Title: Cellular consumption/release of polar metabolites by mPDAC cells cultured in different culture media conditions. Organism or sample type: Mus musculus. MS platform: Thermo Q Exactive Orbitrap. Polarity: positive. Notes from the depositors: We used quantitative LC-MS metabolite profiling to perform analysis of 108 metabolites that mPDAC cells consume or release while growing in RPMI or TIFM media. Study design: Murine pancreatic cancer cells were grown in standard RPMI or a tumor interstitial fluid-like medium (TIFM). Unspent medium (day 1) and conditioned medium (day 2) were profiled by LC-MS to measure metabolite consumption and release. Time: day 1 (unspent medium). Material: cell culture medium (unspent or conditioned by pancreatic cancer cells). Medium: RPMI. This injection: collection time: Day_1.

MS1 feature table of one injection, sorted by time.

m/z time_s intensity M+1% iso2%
119.328 591 4.9e5 - -
188.444 591 4.7e5 - -
829.379 591 4.6e5 - -
586.856 591 4.5e5 - -
85.052 591 4.5e5 - -
245.197 591 4.2e5 - -
165.625 591 4.2e5 - -
94.785 591 4.1e5 - -
264.962 591 4.0e5 - -
115.985 591 3.9e5 - -
121.901 591 3.8e5 - -
74.222 591 3.7e5 - -
104.427 591 3.4e5 - -
130.864 591 3.4e5 - -
99.431 591 3.3e5 - -
227.561 591 3.2e5 - -
133.820 591 3.1e5 - -
71.804 591 3.0e5 - -
93.019 591 2.8e5 - -
72.699 591 2.7e5 - -
73.610 591 2.4e5 - -
159.634 592 6.1e5 - -
424.004 592 6.0e5 - -
159.518 592 5.9e5 - -
350.419 592 5.4e5 - -
136.105 592 4.4e5 - -
173.116 592 4.3e5 - -
176.483 592 4.1e5 - -
221.040 592 4.1e5 - -
97.533 592 3.8e5 - -
320.607 592 3.7e5 - -
126.607 592 3.7e5 - -
121.251 592 3.5e5 - -
117.451 592 3.3e5 - -
80.151 592 3.3e5 - -
123.886 592 3.2e5 - -
74.233 592 2.9e5 - -
93.455 592 2.8e5 - -
74.215 592 2.8e5 - -
113.071 594 5.3e5 - -
523.453 594 5.1e5 - -
287.219 594 5.1e5 - -
192.273 594 4.8e5 - -
753.792 594 4.7e5 - -
250.890 594 4.7e5 - -
301.950 594 4.5e5 - -
167.031 594 4.3e5 - -
541.364 594 4.0e5 - -
197.556 594 3.9e5 - -
312.401 594 3.7e5 - -
138.028 594 3.5e5 - -
90.458 594 3.3e5 - -
98.002 594 3.3e5 - -
81.562 594 3.1e5 - -
73.917 594 2.7e5 - -
70.636 594 2.4e5 - -
130.038 595 6.6e5 - -
147.116 595 6.4e5 - -
138.033 595 5.0e5 - -
107.608 595 4.9e5 - -
111.505 595 3.9e5 - -
92.482 595 3.9e5 - -
108.151 595 3.8e5 - -
98.816 595 3.7e5 - -
144.157 595 3.6e5 - -
119.963 595 3.5e5 - -
149.337 595 3.5e5 - -
167.680 595 3.3e5 - -
608.141 595 3.2e5 - -
74.852 595 3.1e5 - -
261.033 595 3.0e5 - -
411.557 595 2.9e5 - -
82.646 595 2.9e5 - -
81.207 595 2.8e5 - -
137.986 595 2.7e5 - -
105.085 596 5.8e5 - -
152.112 596 4.7e5 - -
85.202 596 4.7e5 - -
138.036 596 4.2e5 - -
360.177 596 3.9e5 - -
98.821 596 3.8e5 - -
271.362 596 3.4e5 - -
125.920 596 3.1e5 - -
261.039 596 2.8e5 - -
469.808 597 5.2e5 - -
464.239 597 4.3e5 - -
138.043 597 3.6e5 - -
340.827 597 3.0e5 - -
85.205 597 2.9e5 - -
74.218 597 2.9e5 - -
335.111 598 6.1e5 - -
106.087 598 4.9e5 - -
74.024 598 4.4e5 - -
257.045 598 4.4e5 - -
128.023 598 3.5e5 - -
586.863 598 3.4e5 - -
92.482 598 3.1e5 - -
166.108 598 2.5e5 - -
130.066 598 2.4e5 - -
87.056 599 4.9e5 - -
115.959 599 3.4e5 - -
134.058 599 2.4e5 - -
250.093 601 6.3e5 - -
261.080 602 5.7e5 - -
165.114 602 2.0e5 - -
159.573 603 4.0e5 - -
164.121 603 3.3e5 - -
318.130 603 2.9e5 - -
407.046 603 2.6e5 - -
158.081 603 2.0e5 - -
74.060 603 1.9e5 - -
115.985 603 1.3e5 - -
133.069 604 3.1e5 - -
196.092 604 2.7e5 - -
159.056 604 2.1e5 - -
238.181 604 1.7e5 - -
116.035 604 1.6e5 - -
131.056 604 1.6e5 - -
133.074 604 1.5e5 - -
89.217 604 1.5e5 - -
126.055 604 1.1e5 - -
176.103 605 5.7e5 - -
172.990 605 4.6e5 - -
179.084 605 2.8e5 - -
110.072 605 2.2e5 - -
200.165 605 1.4e5 - -
177.025 607 3.3e5 - -
307.027 607 1.9e5 - -
199.181 607 1.8e5 - -
171.017 607 1.4e5 - -
192.034 607 1.4e5 - -
160.181 607 1.2e5 - -
98.072 607 1.2e5 - -
163.080 607 1.2e5 - -
340.862 607 9.6e4 - -
157.074 608 2.4e5 - -
290.270 608 1.6e5 - -
341.041 608 1.5e5 - -
586.857 608 1.1e5 - -
219.077 609 4.0e5 - -
186.107 609 2.7e5 - -
191.041 609 2.6e5 - -
128.954 609 1.7e5 - -
233.125 609 1.4e5 - -
188.517 609 1.1e5 - -
365.106 610 1.3e5 - -
214.017 610 1.2e5 - -
240.171 610 1.0e5 - -
128.071 611 6.5e5 - -
178.144 611 3.9e5 - -
90.074 611 3.5e5 - -
91.058 611 2.7e5 - -
248.135 611 2.6e5 - -
279.160 611 1.7e5 - -
262.144 611 1.1e5 - -
341.053 611 9.0e4 - -
212.128 611 8.2e4 - -
227.125 612 5.8e5 - -
107.081 612 1.8e5 - -
217.119 612 9.1e4 - -
172.097 612 8.4e4 - -
224.129 612 7.5e4 - -
286.153 614 2.1e5 - -
668.274 614 1.4e5 - -
138.055 614 1.1e5 - -
181.091 614 7.9e4 - -
172.117 615 5.5e5 - -
274.275 615 2.5e5 - -
209.135 615 1.9e5 - -
147.097 615 1.5e5 - -
201.088 615 1.2e5 - -
230.124 615 8.6e4 - -
175.120 615 8.4e4 - -
257.169 615 8.4e4 - -
308.092 616 4.9e5 15 -
210.138 616 3.5e5 - -
153.024 616 3.2e5 - -
150.014 616 3.2e5 - -
244.080 616 2.8e5 - -
115.088 616 1.7e5 - -
204.111 616 1.7e5 - -
210.098 616 1.6e5 - -
330.074 616 1.1e5 - -
201.160 616 9.1e4 - -
161.094 617 2.7e5 - -
91.050 617 2.0e5 - -
360.172 617 7.6e4 - -
292.153 618 3.4e5 - -
147.060 618 3.1e5 - -
88.040 618 2.0e5 - -
335.102 618 1.4e5 - -
510.311 618 1.3e5 - -
385.004 618 9.5e4 - -
239.149 618 8.1e4 - -
688.078 618 7.5e4 - -
318.124 620 4.3e5 - -
130.046 620 4.1e5 - -
212.106 620 2.5e5 - -
77.043 620 2.3e5 - -
238.135 620 1.9e5 - -
